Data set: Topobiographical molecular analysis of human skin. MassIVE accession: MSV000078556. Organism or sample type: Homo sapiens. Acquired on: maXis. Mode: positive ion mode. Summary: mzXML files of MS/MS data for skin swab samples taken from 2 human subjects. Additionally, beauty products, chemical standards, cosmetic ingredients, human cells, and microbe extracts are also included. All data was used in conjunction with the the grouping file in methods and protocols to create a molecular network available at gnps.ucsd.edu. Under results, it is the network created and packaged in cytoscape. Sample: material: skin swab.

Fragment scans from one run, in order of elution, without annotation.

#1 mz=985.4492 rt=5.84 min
strong (>30%): 104.107 105.073 107.084 117.068 129.075 130.075 145.101 223.145 225.125 236.149 242.117 303.207 507.259 672.474 675.689 745.344 822.197 828.349

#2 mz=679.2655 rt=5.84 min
strong (>30%): 337.103 365.135 366.137
medium (5-30%): 107.090 119.090 145.107 149.093 204.091 226.044 241.190 302.223 338.107 367.134 467.233 472.357 502.183 578.252 677.364

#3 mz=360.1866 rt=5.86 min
strong (>30%): 105.033 163.075
medium (5-30%): 104.983 164.079 171.102 176.145 215.180 226.134 254.017 295.219 358.301
weak (<5%): 111.081 162.859 175.088 203.107 266.270 296.204 325.188

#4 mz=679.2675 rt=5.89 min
strong (>30%): 337.105 365.135
medium (5-30%): 335.185 337.201 338.108 366.137

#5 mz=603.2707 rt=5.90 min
strong (>30%): 261.110 365.133
medium (5-30%): 105.040 163.076 261.043 262.112 297.245 299.144 303.192 312.162 317.181 346.662 366.137 367.135 431.224 432.188 451.288 601.392

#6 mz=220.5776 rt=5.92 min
strong (>30%): 105.033 209.064
medium (5-30%): 117.002 118.966 160.992 162.003 164.980 173.102 179.001 180.003 191.019 197.012 200.058 205.198 210.063 215.025 218.066 219.028

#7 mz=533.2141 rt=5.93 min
strong (>30%): 362.127
medium (5-30%): 105.033 163.075 363.129 503.137 504.140
weak (<5%): 364.126

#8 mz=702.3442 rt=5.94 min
strong (>30%): 163.076 365.136
medium (5-30%): 105.034 164.081 343.153 360.178
weak (<5%): 699.441

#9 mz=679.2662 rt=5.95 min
strong (>30%): 337.104 365.136
medium (5-30%): 338.107 339.107 366.141
weak (<5%): 367.142

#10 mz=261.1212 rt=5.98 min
strong (>30%): 113.056 125.134 167.079 179.145 198.161 206.190 209.159 245.227 247.086 259.109

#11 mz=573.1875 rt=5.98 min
strong (>30%): 123.116 143.106 149.059 199.122 209.158 261.106 262.108 308.149 337.105 365.137 571.349
medium (5-30%): 125.094 139.075 165.093 233.072 259.241 321.238 338.111

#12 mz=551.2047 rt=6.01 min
strong (>30%): 105.033 149.060 193.084
medium (5-30%): 150.063 194.088 341.106
weak (<5%): 351.138

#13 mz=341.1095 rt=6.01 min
strong (>30%): 105.034 163.077
medium (5-30%): 123.114 133.102 135.080 141.957 149.060 150.983 163.040 164.077 191.112 211.101 219.212 267.170 276.215 323.187 339.111 339.241

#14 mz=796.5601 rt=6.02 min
strong (>30%): 107.086 121.063 133.081 160.995 233.186 278.208 293.115 304.235 307.162 321.203 347.195 458.131 493.227 507.325 597.750 739.861 779.502 792.010

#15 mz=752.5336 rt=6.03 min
strong (>30%): 111.042 115.056 117.073 121.060 121.101 137.133 181.013 193.130 234.063 364.121 365.136 437.269 469.923 545.387 553.240 585.432 605.270 749.447

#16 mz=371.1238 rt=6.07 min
strong (>30%): 105.033 163.075
medium (5-30%): 106.035 164.080 179.012 209.026 246.999 272.162 294.036 295.055 309.102 311.050 313.058 357.045 368.147 369.117
weak (<5%): 181.034 235.002

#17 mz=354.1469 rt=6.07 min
strong (>30%): 105.033 163.076
medium (5-30%): 84.115 145.061 150.066 173.025 199.044 201.049 237.183 263.086 268.064 281.111 293.166 303.076 308.076 318.266 341.101 343.091

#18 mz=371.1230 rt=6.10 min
strong (>30%): 105.034 163.076
medium (5-30%): 106.039 131.084 164.080 195.136 213.030 237.003 240.008 260.071 289.288 293.046 309.100 310.093 339.674 351.212 353.272 369.130

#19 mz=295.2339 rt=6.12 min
strong (>30%): 151.111 277.215 278.217
medium (5-30%): 95.084 105.069 117.003 135.080 135.116 149.133 161.135 163.144 203.141 231.208 232.213 241.192 249.223 250.224 259.202

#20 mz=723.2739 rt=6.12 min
strong (>30%): 381.110 382.112
medium (5-30%): 383.107

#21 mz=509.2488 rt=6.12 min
strong (>30%): 362.127
medium (5-30%): 105.032 109.106 163.076 164.075 165.116 184.073 197.012 201.159 210.091 271.202 277.076 301.125 338.173 364.123 381.105 399.111 503.140

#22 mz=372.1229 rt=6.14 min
strong (>30%): 105.033 163.076 370.113
medium (5-30%): 106.037 132.980 148.974 164.080 171.841 176.996 178.999 237.002 293.034 309.095 309.683 336.329 340.984 354.335 369.124

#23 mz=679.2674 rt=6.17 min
strong (>30%): 337.104 365.136 366.137
medium (5-30%): 338.109 367.142

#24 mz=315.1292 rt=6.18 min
strong (>30%): 149.059
medium (5-30%): 91.052 105.033 106.037 115.114 129.091 151.061 166.124 168.144 173.134 175.148 179.137 193.160 246.231 263.235 264.249 274.167 285.149

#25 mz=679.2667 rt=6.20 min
strong (>30%): 337.105 365.135
medium (5-30%): 319.201 337.206 338.108 366.138 367.143

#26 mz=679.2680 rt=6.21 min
strong (>30%): 337.103 365.135
medium (5-30%): 319.193 338.109 366.136

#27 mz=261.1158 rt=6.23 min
strong (>30%): 101.064 107.084 113.058 119.088 121.099 135.110 147.121 161.123 175.146 189.160 193.157 207.102 219.206 245.222 246.234 257.065 257.161 259.090

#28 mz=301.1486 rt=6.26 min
strong (>30%): 113.064 151.105 152.114 169.120 198.074 205.192 206.787 210.126 217.033 223.059 224.210 239.131 246.081 247.177 267.235 275.160 298.069 299.202

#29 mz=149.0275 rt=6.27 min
strong (>30%): 105.033 121.030 122.032
medium (5-30%): 103.055 103.947 132.003 133.104

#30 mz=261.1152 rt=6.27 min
strong (>30%): 105.071 107.067 117.065 133.096 142.069 218.101 235.065 245.223 253.073 259.094

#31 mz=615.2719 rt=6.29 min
strong (>30%): 337.105
medium (5-30%): 149.023 205.089 227.199 279.162 301.142 319.228 336.219 338.105 339.110 340.070 477.279 613.351
weak (<5%): 206.971 221.121 316.162 335.313 475.235

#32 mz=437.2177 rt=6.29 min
strong (>30%): 204.981 235.062 253.074 261.043 279.052 297.066 307.133 315.080 410.199
medium (5-30%): 149.022 181.013 185.998 195.007 217.053 222.990 279.099 285.952 306.135

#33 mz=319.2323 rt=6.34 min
strong (>30%): 113.130 133.087 143.109 151.096 189.163 191.176 213.178 247.233 248.247 261.200 265.256 266.900 267.049 267.192 289.115 293.176 317.207

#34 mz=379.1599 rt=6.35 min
strong (>30%): 107.084 119.083 177.120 215.145 244.101 261.149 264.072 280.322 293.200 307.186 320.227 322.201 330.155 340.068 345.262 350.181 365.321 373.718

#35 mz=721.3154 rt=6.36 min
strong (>30%): 365.135 379.151
medium (5-30%): 109.029 121.103 144.093 154.931 170.107 253.178 282.165 301.214 349.243 366.140 369.169 380.155 461.265 623.391 705.492 719.431

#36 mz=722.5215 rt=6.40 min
strong (>30%): 365.136 379.152 380.156
medium (5-30%): 89.062 171.109 185.944 229.938 247.205 268.137 336.949 357.703 363.244 366.148 381.152 632.794 705.475 706.494 719.413

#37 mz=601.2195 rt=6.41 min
strong (>30%): 261.109 319.225 365.139
medium (5-30%): 105.036 149.059 150.063 161.131 178.114 194.091 195.103 221.116 234.091 248.796 293.210 301.150 365.237 479.166 533.642

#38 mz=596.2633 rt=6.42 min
strong (>30%): 105.032 149.060 163.075 193.084 341.102 399.145
medium (5-30%): 119.088 150.061 155.096 194.088 213.112 317.213 342.104 356.910 369.125 370.142 400.150 405.334

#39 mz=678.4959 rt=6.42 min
strong (>30%): 337.105 365.136
medium (5-30%): 177.115 185.134 193.126 225.166 291.032 302.202 338.108 340.100 365.262 366.137 367.146 379.152 574.391 661.439 661.478 662.500

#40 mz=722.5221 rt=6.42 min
strong (>30%): 365.136 379.149 380.154
medium (5-30%): 101.026 109.066 137.140 147.099 184.075 187.022 367.148 381.106 409.266 501.942 535.748 570.281 624.436 705.474 719.947

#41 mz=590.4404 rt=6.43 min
strong (>30%): 131.066 221.137 365.135 379.153 447.258 573.401 574.400
medium (5-30%): 172.055 207.050 235.145 247.206 275.083 291.233 335.256 370.347 403.267 407.238 575.407

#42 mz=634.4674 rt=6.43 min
strong (>30%): 133.086 177.110 337.106 617.425 618.422
medium (5-30%): 117.091 121.065 211.130 213.096 225.172 247.209 287.149 291.227 295.076 359.205 543.921 571.359 599.404

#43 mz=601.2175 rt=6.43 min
strong (>30%): 363.253 365.138
medium (5-30%): 97.066 145.102 177.110 199.125 221.136 232.127 261.099 317.681 332.149 361.727 366.127 375.315 408.801 411.031 442.189 529.292

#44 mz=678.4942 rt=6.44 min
strong (>30%): 337.104 365.135 366.138
medium (5-30%): 338.111 363.249 379.152 676.436
weak (<5%): 189.098 203.075 367.143 411.204 491.313 661.441

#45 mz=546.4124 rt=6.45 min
strong (>30%): 529.372 530.378
medium (5-30%): 133.088 165.075 221.140 233.073 237.082 280.212 291.231 315.175 317.245 335.259 337.101 403.237 404.224 405.228 406.248 531.371

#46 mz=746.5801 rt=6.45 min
strong (>30%): 111.115 177.112 256.973 259.119 261.152 279.156 286.063 317.177 338.104 380.150 401.225 429.215 483.354 580.382 604.351 695.458 729.535 744.541

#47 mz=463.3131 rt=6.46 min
strong (>30%): 106.043 117.087 127.036 133.081 151.095 191.110 193.196 212.111 221.142 339.161 386.206 397.201 398.157 425.334 443.346 444.701 455.165 461.284

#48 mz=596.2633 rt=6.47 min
strong (>30%): 105.033 149.060 163.076 193.086 341.101
medium (5-30%): 106.035 164.079 194.094 221.116 292.231 319.231 342.108 369.129 399.148
weak (<5%): 133.088 188.098 261.213 579.233

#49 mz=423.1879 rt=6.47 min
strong (>30%): 106.035 111.119 133.085 147.123 177.104 180.980 198.986 200.992 220.994 243.214 245.202 258.863 275.241 320.658 360.220 361.863 383.164 420.275

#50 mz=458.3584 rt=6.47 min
strong (>30%): 315.182 441.321
medium (5-30%): 91.058 95.090 99.045 105.066 121.068 166.965 209.121 217.156 221.139 271.143 291.234 309.089 316.183 413.338 442.323 453.347

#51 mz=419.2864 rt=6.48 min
strong (>30%): 105.034 163.076
medium (5-30%): 106.040 133.079 149.132 164.077 165.080 176.113 197.135 249.210 273.164 317.082 317.181 318.699 326.671 336.195 391.279 401.194

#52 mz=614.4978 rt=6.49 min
strong (>30%): 133.087 221.139 337.109 597.456 612.470
medium (5-30%): 106.043 109.101 160.990 199.125 209.117 315.305 319.226 361.228 421.346 461.320 583.341 595.439 596.441

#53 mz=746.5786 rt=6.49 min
strong (>30%): 133.087 483.370 484.370 725.376 729.541 744.544
medium (5-30%): 95.086 125.125 163.052 183.119 211.145 221.142 365.150 558.302 642.495 728.535 730.555 743.263

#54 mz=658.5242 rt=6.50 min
strong (>30%): 125.134 221.136 365.139 433.320 641.485 642.478 656.430 656.492
medium (5-30%): 137.133 143.106 148.019 177.115 271.159 323.877 410.660 417.884 438.180 450.300

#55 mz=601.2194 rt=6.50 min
strong (>30%): 105.033 149.060 163.076 164.077 193.087 210.120 233.078 261.110 365.134 583.436 593.914 594.400
medium (5-30%): 106.035 133.086 177.113 343.114 366.139 479.170

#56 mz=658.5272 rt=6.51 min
strong (>30%): 117.093 131.084 157.100 191.110 265.168 290.164 309.190 337.107 365.134 383.148 419.173 459.280 597.347 639.429 639.465 641.479 643.489 656.497

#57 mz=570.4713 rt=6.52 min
strong (>30%): 221.140 265.156 283.154 353.208 371.222 372.238 551.418 553.433 554.432 568.441
medium (5-30%): 121.071 145.018 182.186 183.208 277.184 293.261 375.244 555.435

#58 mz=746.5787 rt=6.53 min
strong (>30%): 122.064 145.073 177.117 183.017 265.161 283.158 405.246 483.374 484.371 502.824 519.379 625.398 729.525 730.526 743.419 743.485 744.549
medium (5-30%): 163.075

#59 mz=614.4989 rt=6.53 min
strong (>30%): 177.114 181.189 242.213 315.293 337.105 365.136 415.251 597.457 598.460 612.471
medium (5-30%): 99.118 112.990 119.090 243.145 316.277 494.534 506.326 599.428

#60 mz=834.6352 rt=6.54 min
strong (>30%): 177.108 221.136 451.212 817.594 818.585
medium (5-30%): 109.103 147.123 155.096 181.198 184.070 427.163 520.845 531.247 584.581 599.818 645.462 713.224 832.564

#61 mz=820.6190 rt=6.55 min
strong (>30%): 105.032 131.068 133.085 161.115 179.094 183.213 248.134 265.162 266.166 439.217 549.327 669.315 687.290 788.019 803.566 804.561 817.590 818.581

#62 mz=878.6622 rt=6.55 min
strong (>30%): 145.104 198.004 199.130 225.142 265.152 297.187 334.901 405.194 423.228 441.324 453.309 483.301 497.054 562.718 724.660 757.838 861.619 862.607

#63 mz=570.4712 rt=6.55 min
strong (>30%): 133.086 553.431
medium (5-30%): 121.105 155.105 163.107 177.118 221.138 233.067 265.151 271.258 309.200 316.286 371.221 518.315 528.999 551.416 554.434 568.437

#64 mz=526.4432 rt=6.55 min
strong (>30%): 177.111 327.201 509.403 510.406 524.410
medium (5-30%): 133.086 143.102 144.083 221.140 227.237 315.287 328.204 428.263 428.772 465.378 494.303 507.391 511.400

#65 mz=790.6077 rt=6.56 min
strong (>30%): 133.085 309.184 773.568 774.568 788.578
medium (5-30%): 177.114 221.137 256.154 265.166 317.308 340.995 370.117 528.158 576.217 589.963 775.565 787.495 787.594

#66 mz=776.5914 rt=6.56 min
strong (>30%): 133.085 315.285 759.549 760.542 773.562 774.565
medium (5-30%): 177.111 257.250 265.163 301.269 309.190 323.151 353.219 355.274 465.373 501.590 774.403 774.450

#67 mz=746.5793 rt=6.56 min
strong (>30%): 133.085 177.113 315.291 729.541 730.535
medium (5-30%): 117.070 223.139 227.238 271.271 309.198 316.286 317.291 428.157 487.919 525.839 548.341 624.295 744.522

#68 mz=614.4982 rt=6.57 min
strong (>30%): 415.258 597.455 598.458
medium (5-30%): 115.077 117.089 177.115 221.141 231.046 239.171 261.088 267.179 315.290 337.100 338.098 536.337 582.376 593.857 612.471

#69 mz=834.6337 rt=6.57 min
strong (>30%): 127.149 133.086 175.099 233.073 270.158 271.261 304.925 427.151 441.265 447.229 465.300 522.343 527.729 529.324 657.301 798.621 817.592 818.589

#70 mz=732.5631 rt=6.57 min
strong (>30%): 177.113 271.260 715.518 716.523 729.534
medium (5-30%): 131.068 135.093 175.101 221.138 295.696 337.108 353.229 442.267 547.332 548.372 635.483 717.531 730.528

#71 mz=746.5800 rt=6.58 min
strong (>30%): 729.536
medium (5-30%): 133.085 177.110 199.125 221.135 223.142 271.265 315.290 397.246 428.149 441.264 466.373 483.367 547.329 548.325 702.880 730.539 731.545

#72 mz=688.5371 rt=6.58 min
strong (>30%): 133.086 671.494 672.495 685.508
medium (5-30%): 117.091 134.090 177.112 221.142 257.246 261.187 265.162 271.267 301.271 309.203 327.198 358.877 441.262 686.512

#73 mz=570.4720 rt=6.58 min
strong (>30%): 177.114 371.227 553.428 554.431
medium (5-30%): 109.101 113.137 133.088 221.138 227.236 252.176 271.260 279.121 347.217 372.229 440.752 480.792 554.353 555.447

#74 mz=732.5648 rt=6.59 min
strong (>30%): 133.088 177.113 257.247 265.162 301.266 366.137 441.268 715.513 729.541 730.535
medium (5-30%): 184.205 219.121 221.146 297.241 315.290 337.102 547.335 707.305
